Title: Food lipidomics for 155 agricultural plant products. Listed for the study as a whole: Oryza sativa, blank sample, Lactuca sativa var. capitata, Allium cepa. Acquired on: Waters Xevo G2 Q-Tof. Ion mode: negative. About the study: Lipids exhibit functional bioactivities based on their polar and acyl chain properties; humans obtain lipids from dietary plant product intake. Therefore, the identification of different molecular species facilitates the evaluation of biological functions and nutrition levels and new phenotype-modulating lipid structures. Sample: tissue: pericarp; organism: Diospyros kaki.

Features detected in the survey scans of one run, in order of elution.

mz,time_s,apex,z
101.933,607,2.4e2,-
485.279,607,1.5e2,-
159.976,608,2.6e2,-
257.819,608,2.0e2,-
320.716,608,3.7e2,-
195.816,608,2.9e2,-
181.936,608,1.1e2,-
146.878,609,1.5e2,-
197.808,609,4.6e2,-
115.919,609,1.7e2,-
286.752,609,1.5e2,-
106.038,609,1.2e2,-
195.812,610,3.3e2,-
130.042,610,1.9e2,-
127.057,610,1.6e2,-
124.050,610,1.6e2,-
669.439,610,2.5e2,-
134.036,611,2.2e2,-
199.804,611,2.1e2,-
162.840,611,1.4e2,-
243.958,611,1.1e2,-
300.209,611,1.2e2,-
146.969,611,3.5e2,-
144.882,612,3.8e2,-
101.934,612,2.2e2,-
187.939,612,1.5e2,-
136.047,612,1.6e2,-
219.842,613,3.9e2,-
146.965,614,2.7e2,-
182.839,614,1.8e2,-
221.845,614,2.4e2,-
130.041,614,1.5e2,-
106.040,614,3.2e2,-
146.961,615,3.0e2,-
142.882,615,2.9e2,-
243.902,615,1.4e2,-
219.852,615,3.8e2,-
195.812,615,2.9e2,-
243.957,615,2.3e2,-
162.896,616,1.1e2,-
134.033,616,1.3e2,-
197.807,616,4.7e2,-
121.042,617,1.6e2,-
107.024,617,1.3e2,-
695.471,618,4.6e2,1
144.877,618,4.3e2,-
221.841,618,2.2e2,-
159.978,618,1.8e2,-
219.849,618,3.4e2,-
137.030,618,1.4e2,-
187.936,618,1.7e2,-
195.808,619,3.9e2,-
137.012,619,2.1e2,-
161.891,619,1.3e2,-
162.837,619,1.3e2,-
286.749,619,2.5e2,-
320.713,619,2.3e2,-
142.879,619,1.6e2,-
144.883,620,2.9e2,-
669.451,620,2.2e2,-
144.878,620,4.0e2,-
195.815,620,3.4e2,-
101.934,620,1.4e2,-
106.040,620,2.3e2,-
142.884,620,1.6e2,-
318.719,620,1.5e2,-
199.807,621,3.0e2,-
696.460,621,1.9e2,-
191.857,621,3.0e2,-
127.049,621,1.6e2,-
257.829,621,3.1e2,-
953.846,622,3.8e2,-
142.884,622,2.5e2,-
162.836,622,1.3e2,-
187.946,622,1.3e2,-
953.871,623,3.0e2,-
231.935,623,1.1e2,-
109.043,623,3.7e2,-
127.055,623,1.8e2,-
219.851,624,2.9e2,-
300.202,624,1.8e2,-
494.102,624,2.3e2,-
245.950,624,1.2e2,-
197.810,624,3.5e2,-
491.358,624,1.0e2,-
182.837,624,1.0e2,-
130.042,625,2.9e2,-
144.921,625,1.4e2,-
137.034,625,2.0e2,-
160.842,625,1.4e2,-
146.962,626,2.9e2,-
320.717,626,4.2e2,-
159.978,626,2.2e2,-
261.897,626,1.9e2,-
195.811,626,3.7e2,-
695.467,626,2.8e2,-
221.841,627,4.6e2,-
261.894,627,1.2e2,-
146.966,628,1.8e2,-
138.019,628,1.3e2,-
